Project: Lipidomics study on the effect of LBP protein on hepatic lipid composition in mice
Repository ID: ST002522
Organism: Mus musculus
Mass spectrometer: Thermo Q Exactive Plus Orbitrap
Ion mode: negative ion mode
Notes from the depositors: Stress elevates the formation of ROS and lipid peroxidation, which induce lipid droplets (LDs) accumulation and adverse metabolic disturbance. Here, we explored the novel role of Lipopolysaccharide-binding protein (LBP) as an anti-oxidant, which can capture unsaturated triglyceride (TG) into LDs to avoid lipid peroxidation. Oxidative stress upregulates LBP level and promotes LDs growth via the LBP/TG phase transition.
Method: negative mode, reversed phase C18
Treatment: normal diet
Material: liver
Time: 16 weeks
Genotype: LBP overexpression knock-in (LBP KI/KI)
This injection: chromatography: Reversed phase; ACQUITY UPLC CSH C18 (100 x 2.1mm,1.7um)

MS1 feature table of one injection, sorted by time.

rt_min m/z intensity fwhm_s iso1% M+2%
0.03 656.821 4.9e4 5 - -
0.20 394.828 5.1e4 46 - -
0.20 676.794 4.1e4 39 - -
0.22 368.906 4.1e4 14 - -
0.24 594.833 4.0e4 24 - -
0.29 536.819 4.9e4 30 - -
0.33 532.840 4.1e4 32 - -
0.35 215.836 4.4e4 40 - -
0.35 494.614 4.4e4 20 - -
0.40 455.861 3.8e4 34 - -
0.42 534.800 5.2e4 43 - -
0.49 536.880 4.5e4 24 - -
0.53 660.759 4.1e4 22 - -
0.53 640.837 4.1e4 49 - -
0.56 309.169 4.2e4 41 - -
0.58 506.858 4.1e4 34 - -
0.60 656.820 5.9e4 14 - -
0.60 604.806 5.0e4 11 - -
0.62 255.122 4.2e4 26 - -
0.65 231.122 4.1e4 22 - -
0.69 232.922 8.7e4 5 - -
0.74 308.932 4.3e4 24 - -
0.83 214.998 1.1e5 20 - -
1.04 271.102 3.4e5 6 - -
1.04 685.138 3.3e5 5 - -
1.04 419.190 2.5e5 5 - -
1.06 430.154 2.2e5 7 - -
1.08 220.024 2.8e5 18 - -
1.08 213.047 2.1e5 46 - -
1.08 677.151 1.8e5 11 - -
1.10 280.906 3.0e5 19 - -
1.10 257.074 2.4e5 26 - -
1.10 392.920 2.2e5 19 - -
1.10 432.854 2.2e5 16 - -
1.10 332.920 1.7e5 27 - -
1.10 416.880 1.6e5 15 - -
1.10 527.837 1.5e5 6 - -
1.10 292.985 1.1e5 15 - -
1.13 453.283 2.7e5 10 - -
1.15 348.893 3.1e5 19 - -
1.15 364.867 2.7e5 17 - -
1.15 408.893 2.5e5 16 - -
1.15 492.854 1.8e5 14 - -
1.15 560.842 1.7e5 14 - -
1.15 500.841 1.6e5 19 - -
1.15 448.828 1.5e5 15 - -
1.15 371.205 1.4e5 5 - -
1.15 380.841 1.3e5 14 - -
1.15 600.777 1.0e5 15 - -
1.15 644.803 9.8e4 12 - -
1.15 297.169 5.2e4 16 - -
1.17 420.248 2.8e5 8 - -
1.17 324.932 2.2e5 15 - -
1.17 476.880 2.1e5 16 - -
1.17 296.880 2.0e5 15 - -
1.17 516.815 1.9e5 15 - -
1.17 308.958 1.9e5 19 - -
1.17 340.906 1.2e5 11 - -
1.17 329.231 7.8e4 22 - -
1.17 219.085 7.2e4 54 - -
1.17 684.737 6.6e4 9 - -
1.17 712.790 6.4e4 12 - -
1.17 508.828 6.3e4 11 - -
1.17 494.853 6.0e4 12 - -
1.17 869.033 5.5e4 9 - -
1.17 533.309 5.3e4 5 - -
1.19 374.242 2.1e5 10 - -
1.19 426.837 1.2e5 25 - -
1.19 576.816 1.0e5 11 - -
1.19 241.143 9.8e4 11 - -
1.19 536.880 8.6e4 9 - -
1.19 801.046 7.4e4 12 - -
1.19 540.063 7.1e4 15 - -
1.19 255.158 5.9e4 31 - -
1.19 254.904 5.4e4 19 - -
1.19 528.894 5.3e4 23 - -
1.19 548.763 5.2e4 9 - -
1.19 257.210 5.2e4 15 - -
1.22 309.169 2.7e5 12 18 -
1.22 235.998 1.1e5 19 - -
1.22 464.802 7.5e4 14 - -
1.22 616.750 7.1e4 9 - -
1.22 306.966 5.8e4 26 - -
1.22 578.786 5.2e4 13 - -
1.22 470.863 5.1e4 15 - -
1.22 466.851 4.9e4 5 - -
1.22 350.891 4.7e4 13 - -
1.22 205.024 4.6e4 19 - -
1.22 583.086 4.4e4 7 - -
1.22 509.028 4.1e4 5 - -
1.22 620.842 4.0e4 7 - -
1.24 385.221 2.3e5 9 23 -
1.24 407.278 1.2e5 11 37 -
1.24 424.868 1.2e5 12 - -
1.24 221.153 1.1e5 9 - -
1.24 473.236 6.7e4 8 - -
1.24 452.919 6.5e4 11 - -
1.24 672.855 6.3e4 5 - -
1.24 267.112 4.7e4 8 - -
1.24 464.930 4.7e4 12 - -
1.24 552.855 4.4e4 19 - -
1.26 236.104 1.4e5 11 - -
1.26 240.130 8.7e4 9 - -
1.26 361.161 7.9e4 7 - -
1.26 538.851 6.7e4 20 - -
1.26 273.048 6.7e4 22 - -
1.26 377.135 5.1e4 8 - -
1.26 405.187 4.9e4 9 - -
1.26 243.086 4.5e4 19 - -
1.26 427.881 4.4e4 8 - -
1.28 562.812 6.8e4 27 - -
1.28 501.319 4.6e4 7 - -
1.28 510.798 4.3e4 9 - -
1.30 390.237 6.3e4 9 - -
1.30 297.151 4.8e4 7 - -
1.33 214.998 9.1e4 28 - -
1.33 342.876 8.9e4 20 - -
1.33 494.824 6.8e4 25 - -
1.33 203.091 4.7e4 30 - -
1.35 666.056 2.7e5 12 43 -
1.35 311.166 1.7e5 10 - -
1.35 221.010 1.0e5 26 - -
1.35 454.889 1.0e5 30 - -
1.35 249.148 4.7e4 23 - -
1.37 643.285 2.1e5 12 36 -
1.37 302.942 6.8e4 16 - -
1.37 322.164 6.4e4 7 - -
1.37 622.295 5.8e4 6 - -
1.37 441.031 5.7e4 26 - -
1.37 590.864 4.9e4 15 - -
1.37 787.207 4.0e4 10 - -
1.40 438.915 1.0e5 28 - -
1.40 771.233 8.8e4 11 - -
1.40 522.876 7.1e4 18 - -
1.40 555.270 7.1e4 10 - -
1.40 839.219 6.0e4 8 - -
1.40 251.987 5.2e4 26 - -
1.40 214.951 4.7e4 33 - -
1.42 586.312 3.4e5 12 39 -
1.42 687.272 2.1e5 12 26 -
1.42 703.246 2.0e5 11 36 -
1.42 410.863 1.6e5 28 - -
1.42 360.219 8.4e4 10 - -
1.42 590.247 7.1e4 14 - -
1.42 421.224 4.1e4 8 - -
1.44 566.247 7.8e4 18 - -
1.44 481.254 6.6e4 14 - -
1.44 370.928 6.3e4 34 - -
1.44 582.221 6.0e4 8 - -
1.44 606.221 5.4e4 15 - -
1.44 650.208 4.4e4 9 - -
1.44 215.024 4.4e4 9 - -
1.44 749.242 3.8e4 7 - -
1.46 498.260 2.3e5 9 17 -
1.46 645.301 5.5e4 16 - -
1.46 470.022 5.2e4 18 - -
1.49 410.234 1.2e5 11 33 -
1.49 207.101 4.6e4 16 - -
1.49 679.121 4.3e4 23 - -
1.51 507.269 2.9e5 14 - -
1.51 386.235 2.4e5 11 35 -
1.51 478.850 8.2e4 26 - -
1.51 520.265 7.2e4 14 - -
1.51 330.994 4.5e4 22 - -
1.53 325.182 2.1e5 14 21 -
1.53 474.259 9.3e4 13 - -
1.53 263.007 7.3e4 32 - -
1.53 209.116 4.1e4 12 - -
1.55 696.288 1.2e5 11 47 -
1.55 552.306 7.0e4 12 - -
1.55 689.287 5.5e4 5 - -
1.55 472.832 4.1e4 20 - -
1.57 512.296 2.5e5 12 29 -
1.57 748.301 9.2e4 9 - -
1.57 740.275 8.2e4 12 - -
1.57 742.284 8.0e4 8 - -
1.57 764.275 8.0e4 15 - -
1.57 676.223 7.3e4 9 - -
1.57 546.837 5.9e4 27 - -
1.57 527.392 5.4e4 26 - -
1.57 810.270 5.1e4 7 - -
1.57 444.933 4.9e4 16 - -
1.57 215.163 4.8e4 9 - -
1.57 384.860 4.2e4 7 - -
1.60 724.301 1.2e5 11 - -
1.60 608.237 1.1e5 11 - -
1.60 632.353 8.4e4 10 - -
1.60 508.273 7.1e4 12 - -
1.60 656.351 7.0e4 12 - -
1.60 222.048 6.8e4 32 - -
1.60 271.190 6.7e4 23 - -
1.60 744.210 4.9e4 5 - -
1.60 602.299 4.8e4 7 - -
1.62 348.938 7.0e4 32 - -
1.62 213.013 6.2e4 28 - -
1.62 674.287 5.5e4 5 - -
1.62 622.275 5.0e4 5 - -
1.62 636.288 3.9e4 8 - -
1.64 306.074 1.8e5 81 - -
1.64 554.298 1.4e5 15 - -
